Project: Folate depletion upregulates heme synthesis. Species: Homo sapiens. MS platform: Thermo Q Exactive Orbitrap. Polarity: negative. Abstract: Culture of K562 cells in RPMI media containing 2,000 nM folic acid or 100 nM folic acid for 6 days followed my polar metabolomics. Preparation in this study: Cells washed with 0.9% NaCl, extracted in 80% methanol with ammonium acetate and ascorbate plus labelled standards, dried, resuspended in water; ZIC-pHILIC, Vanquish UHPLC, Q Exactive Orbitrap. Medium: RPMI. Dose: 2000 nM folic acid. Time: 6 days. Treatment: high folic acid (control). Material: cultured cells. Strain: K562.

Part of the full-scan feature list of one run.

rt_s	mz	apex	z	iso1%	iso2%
532	219.004	8.1e4	-	-	-
532	243.062	7.8e4	-	-	-
532	289.020	7.8e4	-	-	-
533	699.229	1.4e5	-	-	-
533	244.046	1.4e5	-	-	-
533	258.061	1.3e5	-	-	-
534	199.025	4.1e5	-	-	-
534	330.027	3.0e5	1	20	-
534	88.040	2.4e5	-	-	-
534	98.001	1.9e5	-	-	-
534	207.002	1.7e5	-	-	-
534	380.088	1.4e5	-	-	-
534	411.095	1.4e5	1	26	55
534	368.088	1.1e5	-	-	-
534	269.014	1.1e5	-	-	-
534	301.057	1.0e5	-	-	-
534	536.100	9.8e4	-	-	-
534	384.154	9.6e4	-	-	-
534	220.179	9.4e4	-	-	-
534	227.202	9.2e4	-	-	-
534	310.114	8.6e4	-	-	-
534	264.072	8.3e4	-	-	-
534	309.082	7.8e4	-	-	-
537	199.036	7.7e5	1	8	-
537	352.093	7.0e5	-	-	-
537	135.025	2.3e5	-	-	-
537	299.020	2.3e5	-	-	-
537	166.998	2.1e5	-	-	-
537	155.046	1.8e5	-	-	-
537	365.053	1.4e5	-	-	-
537	295.042	1.1e5	-	-	-
537	222.062	8.1e4	-	-	-
537	337.059	7.8e4	-	-	-
538	381.085	4.0e5	1	15	-
538	351.093	2.6e5	-	-	-
539	351.074	7.6e5	-	-	-
539	169.014	5.4e5	-	-	-
539	233.030	4.6e5	-	-	-
539	344.043	3.2e5	1	22	-
539	218.030	3.0e5	-	-	-
539	379.069	1.8e5	-	-	-
539	317.062	1.4e5	-	-	-
539	275.088	1.4e5	-	-	-
539	193.035	1.3e5	-	-	-
539	307.084	1.2e5	-	-	-
539	393.030	1.2e5	-	-	-
539	362.036	1.1e5	-	-	-
539	336.074	1.0e5	-	-	-
539	175.036	1.0e5	-	-	-
539	158.535	9.8e4	-	-	-
539	335.062	9.6e4	-	-	-
539	163.061	9.3e4	-	-	-
539	329.015	8.7e4	-	-	-
539	343.047	8.0e4	-	-	-
540	425.111	1.3e5	-	-	-
541	262.057	5.0e5	1	10	-
541	503.142	4.8e5	1	14	-
541	239.003	3.7e5	-	-	-
541	192.051	3.6e5	-	-	-
541	263.041	3.5e5	-	-	-
541	395.100	3.3e5	1	13	-
541	189.040	3.1e5	-	-	-
541	366.109	2.8e5	-	-	-
541	321.083	2.6e5	-	-	-
541	143.035	2.2e5	-	-	-
541	287.052	2.0e5	-	-	-
541	227.031	2.0e5	-	-	-
541	245.041	1.9e5	-	-	-
541	145.014	1.9e5	-	-	-
541	234.062	1.7e5	-	-	-
541	216.051	1.5e5	-	-	-
541	119.035	1.5e5	-	-	-
541	283.029	1.5e5	-	-	-
541	418.071	1.5e5	-	-	-
541	351.110	1.5e5	-	-	-
541	321.046	1.3e5	-	-	-
541	247.046	1.2e5	-	-	-
541	73.029	1.1e5	-	-	-
541	265.056	1.1e5	-	-	-
541	394.104	9.3e4	-	-	-
541	293.068	9.0e4	-	-	-
541	169.025	8.8e4	-	-	-
541	373.042	8.6e4	-	-	-
542	419.067	4.0e5	1	14	-
542	502.146	9.0e4	-	-	-
542	334.070	9.0e4	-	-	-
543	179.056	5.0e5	-	-	-
543	171.041	3.6e5	-	-	-
543	159.030	2.2e5	-	-	-
543	275.053	2.0e5	-	-	-
543	168.043	1.8e5	-	-	-
543	325.068	1.2e5	-	-	-
543	427.126	1.1e5	-	-	-
543	95.014	1.1e5	-	-	-
543	115.004	1.0e5	-	-	-
543	238.007	9.8e4	-	-	-
543	261.025	9.7e4	-	-	-
543	149.045	9.7e4	-	-	-
543	172.958	8.6e4	-	-	-
543	277.050	8.1e4	-	-	-
